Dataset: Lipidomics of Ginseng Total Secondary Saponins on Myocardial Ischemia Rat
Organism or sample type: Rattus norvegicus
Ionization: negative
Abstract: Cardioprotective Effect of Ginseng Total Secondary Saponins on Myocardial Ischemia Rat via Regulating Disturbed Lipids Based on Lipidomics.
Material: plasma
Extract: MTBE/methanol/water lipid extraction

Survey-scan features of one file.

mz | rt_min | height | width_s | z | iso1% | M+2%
894.589 | 12.14 | 2.3e3 | 9 | - | - | -
850.219 | 12.14 | 2.2e3 | 8 | 1 | 80 | -
850.250 | 12.14 | 2.1e3 | 9 | - | - | -
850.974 | 12.14 | 2.1e3 | 5 | 3 | 96 | -
851.186 | 12.14 | 1.9e3 | 8 | 2 | 154 | -
850.982 | 12.14 | 1.9e3 | 4 | 3 | 133 | -
850.049 | 12.14 | 1.8e3 | 6 | 3 | 230 | -
851.000 | 12.14 | 1.6e3 | 4 | 3 | 142 | -
850.119 | 12.14 | 1.6e3 | 7 | - | - | -
851.962 | 12.14 | 1.2e3 | 7 | - | - | -
851.009 | 12.16 | 2.9e3 | 4 | 3 | 81 | -
850.878 | 12.16 | 2.5e3 | 5 | 2 | 122 | -
850.261 | 12.16 | 2.5e3 | 5 | 2 | 142 | -
851.699 | 12.16 | 2.5e3 | 5 | - | - | -
851.376 | 12.16 | 2.4e3 | 7 | 3 | 102 | -
850.234 | 12.16 | 2.4e3 | 5 | 1 | 85 | -
850.930 | 12.16 | 2.4e3 | 5 | 3 | 135 | -
761.582 | 12.16 | 2.3e3 | 4 | - | - | -
850.957 | 12.16 | 2.3e3 | 6 | 3 | 83 | -
851.167 | 12.16 | 2.0e3 | 6 | - | - | -
850.965 | 12.16 | 2.0e3 | 4 | 3 | 104 | -
850.145 | 12.16 | 1.9e3 | 4 | - | - | -
850.992 | 12.16 | 1.8e3 | 5 | 3 | 118 | -
850.078 | 12.16 | 1.8e3 | 4 | - | - | -
851.297 | 12.16 | 1.7e3 | 4 | 2 | 114 | -
850.065 | 12.16 | 1.6e3 | 9 | - | - | -
747.903 | 12.16 | 1.4e3 | 5 | - | - | -
747.826 | 12.16 | 1.4e3 | 5 | - | - | -
747.267 | 12.16 | 1.3e3 | 6 | - | - | -
849.763 | 12.16 | 1.1e3 | 5 | 3 | 143 | -
849.843 | 12.16 | 1.0e3 | 9 | 3 | 181 | -
831.528 | 12.18 | 3.1e3 | 6 | - | - | -
747.867 | 12.18 | 2.1e3 | 4 | - | - | -
747.772 | 12.18 | 2.1e3 | 7 | - | - | -
747.292 | 12.18 | 1.8e3 | 6 | 2 | 84 | -
876.608 | 12.18 | 1.8e3 | 5 | - | - | -
851.134 | 12.18 | 1.6e3 | 5 | 3 | 217 | -
747.273 | 12.18 | 1.6e3 | 5 | 2 | 139 | -
748.730 | 12.18 | 1.4e3 | 5 | - | - | -
788.526 | 12.18 | 1.4e3 | 6 | - | - | -
747.286 | 12.18 | 1.3e3 | 6 | 2 | 112 | -
738.508 | 12.18 | 1.3e3 | 7 | - | - | -
747.833 | 12.18 | 1.2e3 | 4 | - | - | -
748.209 | 12.18 | 1.2e3 | 6 | - | - | -
849.825 | 12.18 | 1.2e3 | 5 | - | - | -
748.590 | 12.20 | 3.3e3 | 6 | - | - | -
747.806 | 12.20 | 2.0e3 | 5 | - | - | -
747.314 | 12.20 | 1.7e3 | 7 | - | - | -
747.037 | 12.20 | 1.3e3 | 5 | 3 | 127 | -
747.204 | 12.20 | 1.1e3 | 4 | - | - | -
869.557 | 12.21 | 5.8e3 | 5 | - | - | -
438.288 | 12.21 | 5.6e3 | 4 | - | - | -
454.775 | 12.21 | 4.9e3 | 4 | - | - | -
838.562 | 12.21 | 4.8e3 | 12 | 1 | 66 | -
847.535 | 12.21 | 4.3e3 | 5 | - | - | -
791.491 | 12.21 | 2.1e3 | 6 | - | - | -
844.535 | 12.23 | 1.9e3 | 9 | - | - | -
842.548 | 12.25 | 6.1e3 | 8 | - | - | -
910.524 | 12.27 | 5.3e3 | 6 | - | - | -
826.787 | 12.27 | 4.7e3 | 5 | - | - | -
826.803 | 12.27 | 3.4e3 | 4 | - | - | -
826.172 | 12.27 | 2.5e3 | 6 | - | - | -
827.710 | 12.27 | 2.2e3 | 6 | - | - | -
826.087 | 12.27 | 1.8e3 | 8 | - | - | -
840.577 | 12.28 | 4.7e3 | 6 | - | - | -
826.855 | 12.28 | 3.4e3 | 5 | - | - | -
826.317 | 12.30 | 3.4e3 | 4 | 2 | 92 | -
826.260 | 12.30 | 3.2e3 | 4 | 2 | 140 | -
884.958 | 12.30 | 2.3e3 | 4 | 3 | 185 | -
852.488 | 12.30 | 1.6e3 | 13 | - | - | -
885.773 | 12.32 | 5.4e3 | 6 | - | - | -
885.310 | 12.32 | 5.3e3 | 4 | 3 | 187 | -
885.824 | 12.32 | 4.4e3 | 4 | - | - | -
834.566 | 12.32 | 4.3e3 | 5 | - | - | -
885.248 | 12.32 | 2.7e3 | 5 | 2 | 152 | -
802.241 | 12.32 | 2.5e3 | 5 | 2 | 131 | -
886.022 | 12.32 | 2.5e3 | 4 | 3 | 147 | -
852.508 | 12.32 | 2.0e3 | 11 | - | - | -
885.323 | 12.33 | 5.0e3 | 5 | 3 | 176 | -
885.796 | 12.33 | 4.8e3 | 5 | - | - | -
885.764 | 12.33 | 4.7e3 | 5 | - | - | -
885.784 | 12.33 | 4.2e3 | 4 | - | - | -
885.868 | 12.33 | 3.9e3 | 3 | - | - | -
886.424 | 12.33 | 3.4e3 | 6 | - | - | -
885.945 | 12.33 | 3.4e3 | 5 | 2 | 155 | -
885.232 | 12.33 | 3.3e3 | 6 | 2 | 154 | -
885.812 | 12.33 | 3.2e3 | 5 | - | - | -
885.880 | 12.33 | 3.1e3 | 5 | - | - | -
886.135 | 12.33 | 2.4e3 | 7 | - | - | -
803.760 | 12.33 | 2.0e3 | 6 | - | - | -
803.630 | 12.35 | 4.9e3 | 5 | - | - | -
803.506 | 12.35 | 4.3e3 | 7 | - | - | -
802.335 | 12.35 | 3.9e3 | 4 | 3 | 186 | -
803.652 | 12.35 | 3.6e3 | 7 | - | - | -
802.299 | 12.35 | 3.4e3 | 5 | 3 | 224 | -
803.711 | 12.35 | 3.2e3 | 4 | - | - | -
803.677 | 12.35 | 3.2e3 | 6 | - | - | -
841.563 | 12.35 | 2.8e3 | 11 | - | - | -
802.276 | 12.35 | 2.6e3 | 4 | - | - | -
802.315 | 12.35 | 2.5e3 | 5 | - | - | -
